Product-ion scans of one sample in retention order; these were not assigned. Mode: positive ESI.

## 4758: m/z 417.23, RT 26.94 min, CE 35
| m/z | rel. int. |
|---|---|
| 199.1138 | 112 |
| 217.1074 | 59 |
| 219.0717 | 231 |
| 312.2966 | 999 |
| 316.2347 | 47 |
| 342.1740 | 52 |
| 371.0788 | 36 |
| 381.3274 | 90 |
| 389.4784 | 40 |
| 399.3008 | 129 |
| 400.4410 | 77 |
| 403.6677 | 32 |
| 408.1158 | 195 |

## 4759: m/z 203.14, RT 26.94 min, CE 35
| m/z | rel. int. |
|---|---|
| 129.1191 | 20 |
| 131.9354 | 999 |
| 156.9788 | 685 |
| 174.9402 | 52 |
| 185.0099 | 670 |

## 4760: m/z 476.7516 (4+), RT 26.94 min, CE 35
| m/z | rel. int. |
|---|---|
| 232.1613 | 107 |
| 427.8319 | 33 |
| 433.2113 | 99 |
| 516.9675 | 25 |
| 518.8794 | 23 |
| 536.8636 | 25 |
| 549.5761 | 36 |
| 552.4889 | 22 |
| 558.5128 | 999 |
| 559.2924 | 185 |
| 563.7965 | 79 |
| 584.6864 | 24 |
| 588.1166 | 24 |
| 591.5942 | 71 |
| 593.4937 | 48 |
| 658.1374 | 48 |
| 707.0215 | 23 |
| 729.3633 | 91 |
| 1816.8259 | 23 |
| 1832.4617 | 35 |
| 1837.0061 | 117 |
| 1838.3920 | 104 |
| 1876.6407 | 36 |
| 1877.6482 | 116 |
| 1886.2415 | 33 |
| 1903.0101 | 35 |
| 1903.8029 | 130 |
| 1905.4539 | 26 |

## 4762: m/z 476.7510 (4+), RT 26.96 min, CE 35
| m/z | rel. int. |
|---|---|
| 232.1054 | 130 |
| 422.9777 | 38 |
| 427.4282 | 71 |
| 432.9766 | 96 |
| 437.1446 | 35 |
| 439.9113 | 23 |
| 458.2111 | 34 |
| 462.8893 | 24 |
| 463.7729 | 27 |
| 520.6263 | 36 |
| 521.6965 | 34 |
| 536.5773 | 36 |
| 549.4528 | 41 |
| 552.7066 | 100 |
| 553.6208 | 35 |
| 558.6859 | 999 |
| 559.5861 | 73 |
| 560.3287 | 24 |
| 563.8170 | 24 |
| 591.4216 | 86 |
| 593.6446 | 46 |
| 658.6335 | 25 |
| 665.0865 | 40 |
| 728.9981 | 24 |
| 729.6033 | 43 |
| 793.6581 | 27 |
| 1848.7078 | 28 |
| 1870.4260 | 200 |

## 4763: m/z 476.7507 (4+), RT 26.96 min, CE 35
| m/z | rel. int. |
|---|---|
| 232.1086 | 52 |
| 345.7438 | 33 |
| 427.8335 | 100 |
| 432.6960 | 40 |
| 433.4112 | 51 |
| 520.8662 | 32 |
| 546.6400 | 36 |
| 552.6264 | 93 |
| 558.5164 | 999 |
| 559.2378 | 177 |
| 563.7393 | 88 |
| 582.8583 | 54 |
| 591.4852 | 48 |
| 592.4952 | 38 |
| 594.1089 | 34 |
| 657.3163 | 76 |
| 715.5182 | 36 |
| 1770.4706 | 56 |
| 1805.5905 | 53 |
| 1856.3997 | 55 |
| 1868.0775 | 100 |
| 1874.5433 | 182 |
| 1877.9703 | 56 |
| 1882.2245 | 85 |
| 1883.1129 | 99 |
| 1890.7952 | 32 |
| 1894.1039 | 39 |
| 1901.1931 | 185 |

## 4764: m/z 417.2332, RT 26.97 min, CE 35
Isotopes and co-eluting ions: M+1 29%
| m/z | rel. int. |
|---|---|
| 153.1023 | 31 |
| 171.1012 | 48 |
| 180.9163 | 48 |
| 199.0385 | 47 |
| 251.0224 | 45 |
| 268.1069 | 23 |
| 284.1391 | 26 |
| 306.0091 | 62 |
| 312.2162 | 999 |
| 316.0998 | 88 |
| 351.9305 | 53 |
| 360.7466 | 56 |
| 393.3536 | 140 |
| 399.1395 | 250 |
| 399.8831 | 49 |
| 404.7739 | 52 |
| 406.3352 | 68 |

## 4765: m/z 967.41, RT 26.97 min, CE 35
| m/z | rel. int. |
|---|---|
| 539.2887 | 521 |
| 957.8577 | 999 |

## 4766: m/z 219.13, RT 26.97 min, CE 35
| m/z | rel. int. |
|---|---|
| 132.0119 | 304 |
| 173.0236 | 505 |
| 201.0059 | 999 |
| 201.9492 | 65 |

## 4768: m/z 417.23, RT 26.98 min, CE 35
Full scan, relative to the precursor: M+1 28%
| m/z | rel. int. |
|---|---|
| 201.0366 | 56 |
| 203.2567 | 21 |
| 218.8717 | 91 |
| 259.2697 | 47 |
| 276.0018 | 28 |
| 312.1312 | 999 |
| 316.1964 | 119 |
| 363.3512 | 34 |
| 381.7620 | 55 |
| 383.8647 | 29 |
| 394.2598 | 93 |
| 399.3098 | 145 |
| 409.2291 | 33 |
| 410.0456 | 27 |

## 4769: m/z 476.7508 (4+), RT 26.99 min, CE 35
| m/z | rel. int. |
|---|---|
| 232.2645 | 89 |
| 423.0867 | 25 |
| 427.3963 | 23 |
| 433.3129 | 47 |
| 458.4511 | 36 |
| 459.4373 | 21 |
| 463.4352 | 26 |
| 468.5855 | 37 |
| 520.4491 | 26 |
| 543.3470 | 34 |
| 547.4280 | 21 |
| 549.3181 | 40 |
| 552.7684 | 155 |
| 553.4910 | 35 |
| 558.5424 | 999 |
| 563.6749 | 68 |
| 591.4117 | 58 |
| 593.9743 | 25 |
| 649.2302 | 20 |
| 657.6185 | 46 |
| 715.5071 | 29 |
| 728.9418 | 44 |
| 729.7667 | 21 |
| 1754.7336 | 25 |
| 1874.1414 | 59 |
| 1901.8167 | 23 |

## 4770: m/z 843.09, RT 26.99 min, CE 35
| m/z | rel. int. |
|---|---|
| 420.4510 | 295 |
| 478.0808 | 304 |
| 531.3116 | 258 |
| 630.8563 | 999 |
| 646.4769 | 650 |
| 736.4448 | 800 |
| 771.6746 | 954 |

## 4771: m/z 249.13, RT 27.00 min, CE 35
| m/z | rel. int. |
|---|---|
| 71.9489 | 21 |
| 103.8868 | 59 |
| 133.1122 | 33 |
| 149.9840 | 999 |
| 154.9680 | 20 |
| 173.0419 | 218 |
| 203.2036 | 332 |
| 220.8811 | 23 |
| 231.0349 | 174 |
| 232.1538 | 31 |

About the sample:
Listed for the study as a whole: food metagenome, blank sample
Mass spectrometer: LTQ-FT (Thermo Fisher Scientific)
This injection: food: Pork hum; organism: food metagenome
Project: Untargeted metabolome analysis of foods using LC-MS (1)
